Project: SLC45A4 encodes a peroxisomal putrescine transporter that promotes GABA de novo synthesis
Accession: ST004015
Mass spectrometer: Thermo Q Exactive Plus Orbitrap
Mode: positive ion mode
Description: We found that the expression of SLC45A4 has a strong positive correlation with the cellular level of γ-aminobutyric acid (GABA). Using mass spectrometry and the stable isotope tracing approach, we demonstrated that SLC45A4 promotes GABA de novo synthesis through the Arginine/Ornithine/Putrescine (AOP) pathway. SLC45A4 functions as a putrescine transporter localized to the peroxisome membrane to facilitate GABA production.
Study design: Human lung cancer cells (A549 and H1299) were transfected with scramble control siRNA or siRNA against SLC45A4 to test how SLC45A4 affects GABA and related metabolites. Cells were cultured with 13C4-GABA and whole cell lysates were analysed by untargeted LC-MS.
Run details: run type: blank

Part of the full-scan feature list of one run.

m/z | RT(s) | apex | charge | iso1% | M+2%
180.159 | 241 | 2.5e4 | - | - | -
316.320 | 241 | 2.5e4 | - | - | -
182.138 | 241 | 2.2e4 | - | - | -
404.992 | 241 | 2.1e4 | - | - | -
144.032 | 241 | 2.1e4 | - | - | -
134.081 | 241 | 2.8e4 | - | - | -
140.999 | 241 | 2.3e4 | - | - | -
257.959 | 241 | 2.1e4 | - | - | -
240.998 | 241 | 2.8e4 | - | - | -
384.325 | 241 | 2.7e4 | - | - | -
358.012 | 241 | 2.3e4 | - | - | -
154.122 | 241 | 2.1e4 | - | - | -
168.052 | 242 | 4.6e4 | - | - | -
201.975 | 242 | 2.7e4 | - | - | -
324.237 | 242 | 2.6e4 | - | - | -
161.096 | 242 | 2.5e4 | - | - | -
257.099 | 242 | 2.4e4 | - | - | -
420.278 | 242 | 2.3e4 | - | - | -
210.149 | 242 | 2.3e4 | - | - | -
153.091 | 242 | 2.3e4 | - | - | -
312.362 | 242 | 2.4e4 | - | - | -
256.263 | 242 | 2.2e4 | - | - | -
249.206 | 243 | 2.4e4 | - | - | -
82.053 | 244 | 2.5e4 | - | - | -
480.978 | 244 | 2.4e4 | - | - | -
316.226 | 244 | 2.6e4 | - | - | -
180.995 | 245 | 2.9e4 | - | - | -
186.148 | 245 | 2.8e4 | - | - | -
180.102 | 245 | 2.5e4 | - | - | -
264.180 | 245 | 2.1e4 | - | - | -
157.170 | 245 | 3.8e4 | - | - | -
343.970 | 245 | 2.7e4 | - | - | -
408.285 | 245 | 2.6e4 | - | - | -
184.096 | 245 | 2.1e4 | - | - | -
80.989 | 246 | 2.4e4 | - | - | -
142.006 | 246 | 2.5e4 | - | - | -
200.164 | 246 | 2.5e4 | - | - | -
167.154 | 246 | 2.3e4 | - | - | -
196.952 | 246 | 2.2e4 | - | - | -
134.081 | 246 | 2.8e4 | - | - | -
101.108 | 246 | 2.6e4 | - | - | -
114.066 | 246 | 2.2e4 | - | - | -
202.143 | 247 | 2.9e4 | - | - | -
363.171 | 247 | 2.5e4 | - | - | -
307.247 | 247 | 2.4e4 | - | - | -
169.122 | 247 | 2.1e4 | - | - | -
240.998 | 248 | 2.4e4 | - | - | -
237.196 | 248 | 2.3e4 | - | - | -
198.148 | 248 | 2.3e4 | - | - | -
125.025 | 248 | 3.8e4 | - | - | -
404.992 | 248 | 2.6e4 | - | - | -
181.169 | 248 | 2.3e4 | - | - | -
316.320 | 248 | 3.0e4 | - | - | -
480.978 | 248 | 2.9e4 | - | - | -
164.115 | 248 | 2.7e4 | - | - | -
144.032 | 248 | 2.4e4 | - | - | -
162.005 | 248 | 2.4e4 | - | - | -
197.157 | 248 | 2.4e4 | - | - | -
324.237 | 248 | 2.2e4 | - | - | -
339.970 | 248 | 2.2e4 | - | - | -
118.068 | 248 | 2.2e4 | - | - | -
304.299 | 248 | 2.1e4 | - | - | -
237.944 | 249 | 2.9e4 | - | - | -
230.175 | 249 | 2.6e4 | - | - | -
307.062 | 249 | 2.2e4 | - | - | -
184.096 | 249 | 2.4e4 | - | - | -
185.045 | 249 | 2.9e4 | - | - | -
237.169 | 249 | 2.7e4 | - | - | -
141.091 | 249 | 2.4e4 | - | - | -
323.920 | 249 | 2.3e4 | - | - | -
240.975 | 250 | 2.7e4 | - | - | -
184.024 | 250 | 2.6e4 | - | - | -
226.072 | 250 | 2.4e4 | - | - | -
447.345 | 250 | 2.3e4 | - | - | -
180.102 | 251 | 2.1e4 | - | - | -
112.076 | 251 | 2.1e4 | - | - | -
180.159 | 251 | 2.6e4 | - | - | -
210.149 | 251 | 2.6e4 | - | - | -
227.183 | 251 | 2.3e4 | - | - | -
304.284 | 251 | 2.3e4 | - | - | -
80.989 | 252 | 2.1e4 | - | - | -
571.931 | 252 | 4.3e4 | - | - | -
197.157 | 252 | 2.6e4 | - | - | -
161.096 | 252 | 2.2e4 | - | - | -
537.878 | 252 | 3.2e4 | - | - | -
127.123 | 252 | 2.2e4 | - | - | -
420.278 | 252 | 2.1e4 | - | - | -
227.211 | 253 | 2.9e4 | - | - | -
312.362 | 253 | 2.6e4 | - | - | -
109.101 | 253 | 2.5e4 | - | - | -
226.047 | 253 | 2.4e4 | - | - | -
102.055 | 254 | 2.4e4 | - | - | -
203.223 | 254 | 2.3e4 | - | - | -
324.201 | 254 | 3.1e4 | - | - | -
141.066 | 254 | 2.5e4 | - | - | -
308.206 | 254 | 2.4e4 | - | - | -
224.128 | 254 | 2.3e4 | - | - | -
125.107 | 254 | 2.8e4 | - | - | -
144.175 | 254 | 2.5e4 | - | - | -
134.081 | 254 | 2.3e4 | - | - | -
